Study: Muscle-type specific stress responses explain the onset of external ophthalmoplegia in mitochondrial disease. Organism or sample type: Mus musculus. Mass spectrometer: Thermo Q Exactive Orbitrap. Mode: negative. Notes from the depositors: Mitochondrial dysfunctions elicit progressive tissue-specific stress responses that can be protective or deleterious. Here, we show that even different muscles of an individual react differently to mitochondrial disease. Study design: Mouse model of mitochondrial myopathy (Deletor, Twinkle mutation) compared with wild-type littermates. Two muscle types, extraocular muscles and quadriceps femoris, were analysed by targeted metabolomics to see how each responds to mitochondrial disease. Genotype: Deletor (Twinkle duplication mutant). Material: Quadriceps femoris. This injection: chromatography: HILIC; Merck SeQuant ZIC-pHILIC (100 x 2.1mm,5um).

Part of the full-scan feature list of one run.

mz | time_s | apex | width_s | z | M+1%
202.990 | 589 | 2.6e6 | 10 | - | -
318.096 | 589 | 1.7e6 | 9 | - | -
323.920 | 589 | 1.3e6 | 6 | - | -
424.891 | 589 | 1.2e6 | 5 | - | -
221.985 | 589 | 5.5e5 | 8 | - | -
129.019 | 589 | 4.3e5 | 17 | - | -
149.987 | 590 | 6.3e6 | 3 | - | -
449.949 | 590 | 2.7e6 | 7 | - | -
386.935 | 590 | 1.5e6 | 7 | - | -
342.945 | 590 | 1.2e6 | 5 | - | -
205.953 | 590 | 1.2e6 | 16 | - | -
612.921 | 590 | 9.1e5 | 6 | - | -
451.946 | 590 | 7.8e5 | 5 | - | -
225.961 | 590 | 6.1e5 | 7 | - | -
342.027 | 590 | 5.1e5 | 8 | - | -
233.985 | 590 | 3.9e5 | 7 | - | -
251.995 | 590 | 3.9e5 | 6 | - | -
574.964 | 591 | 1.8e6 | 7 | - | -
381.111 | 591 | 1.3e6 | 6 | - | -
699.981 | 591 | 1.1e6 | 7 | - | -
117.020 | 591 | 2.6e5 | 6 | - | -
537.007 | 592 | 4.7e6 | 12 | - | -
411.993 | 592 | 2.5e6 | 12 | - | -
305.074 | 592 | 5.7e5 | 23 | - | -
103.041 | 592 | 3.8e5 | 13 | - | -
662.024 | 593 | 2.4e6 | 10 | - | -
539.003 | 593 | 1.6e6 | 8 | - | -
787.041 | 593 | 1.5e6 | 9 | - | -
413.990 | 593 | 5.7e5 | 7 | - | -
126.012 | 595 | 5.1e6 | 7 | - | -
124.002 | 595 | 3.5e6 | 9 | - | -
123.998 | 595 | 1.2e6 | 17 | - | -
626.065 | 595 | 1.1e6 | 12 | - | -
789.037 | 595 | 6.0e5 | 6 | - | -
59.985 | 595 | 4.8e5 | 39 | - | -
129.056 | 595 | 3.9e5 | 51 | - | -
85.030 | 595 | 3.5e5 | 12 | - | -
55.452 | 595 | 3.4e5 | 6 | - | -
61.006 | 596 | 7.9e6 | 20 | - | -
749.085 | 596 | 2.5e6 | 9 | 1 | 25
251.026 | 596 | 1.1e6 | 14 | - | -
664.020 | 596 | 8.0e5 | 8 | - | -
545.037 | 596 | 7.8e5 | 10 | - | -
101.061 | 596 | 4.0e5 | 29 | - | -
249.127 | 596 | 2.8e5 | 8 | - | -
88.041 | 597 | 5.4e6 | 3 | - | -
250.026 | 597 | 3.5e6 | 16 | - | -
123.970 | 597 | 3.2e6 | 12 | - | -
374.037 | 597 | 2.7e6 | 14 | - | -
668.057 | 597 | 2.2e6 | 9 | - | -
418.027 | 597 | 2.0e6 | 12 | - | -
130.051 | 597 | 8.4e5 | 10 | - | -
123.996 | 597 | 8.4e5 | 15 | - | -
538.009 | 597 | 6.9e5 | 8 | - | -
124.022 | 597 | 6.7e5 | 14 | - | -
683.667 | 597 | 5.2e5 | 21 | - | -
376.033 | 597 | 4.7e5 | 14 | - | -
75.009 | 597 | 4.1e5 | 17 | - | -
251.018 | 598 | 8.2e6 | 17 | - | -
79.957 | 598 | 7.3e6 | 10 | - | -
624.068 | 598 | 4.9e6 | 9 | 1 | 18
543.041 | 598 | 4.3e6 | 9 | - | -
150.990 | 598 | 1.4e6 | 14 | - | -
793.073 | 598 | 1.3e6 | 9 | - | -
124.015 | 598 | 9.9e5 | 20 | - | -
124.018 | 598 | 9.0e5 | 13 | - | -
250.020 | 598 | 7.8e5 | 19 | - | -
670.054 | 598 | 7.7e5 | 5 | - | -
81.953 | 598 | 6.2e5 | 17 | - | -
128.007 | 598 | 4.3e5 | 13 | - | -
124.011 | 599 | 4.8e6 | 19 | - | -
293.012 | 599 | 1.4e6 | 12 | - | -
471.071 | 599 | 5.4e5 | 6 | - | -
83.495 | 600 | 7.5e6 | 15 | - | -
124.003 | 600 | 6.4e6 | 16 | - | -
123.000 | 600 | 1.3e6 | 16 | - | -
543.062 | 600 | 1.1e6 | 15 | - | -
125.007 | 601 | 7.6e6 | 17 | - | -
630.123 | 601 | 4.9e6 | 13 | 1 | 22
125.963 | 601 | 4.3e6 | 16 | - | -
755.141 | 601 | 3.1e6 | 9 | 1 | 26
204.034 | 601 | 5.5e5 | 7 | - | -
150.986 | 601 | 4.8e5 | 16 | - | -
131.035 | 601 | 3.7e5 | 29 | - | -
125.005 | 603 | 4.1e6 | 17 | - | -
93.973 | 603 | 3.7e6 | 17 | - | -
151.983 | 603 | 1.7e6 | 17 | - | -
346.056 | 603 | 1.2e6 | 12 | - | -
111.948 | 603 | 8.3e5 | 20 | - | -
252.055 | 603 | 6.1e5 | 7 | - | -
89.047 | 603 | 4.9e5 | 22 | - | -
79.957 | 604 | 7.7e6 | 9 | - | -
761.195 | 604 | 2.1e6 | 12 | - | -
165.019 | 604 | 1.2e6 | 10 | - | -
88.019 | 604 | 6.0e5 | 12 | - | -
636.178 | 605 | 5.8e6 | 10 | 1 | 23
124.012 | 605 | 4.8e6 | 16 | 1 | 15
767.250 | 605 | 1.5e6 | 9 | 1 | 47
386.147 | 606 | 6.5e6 | 10 | 1 | 14
304.071 | 606 | 5.3e6 | 26 | - | -
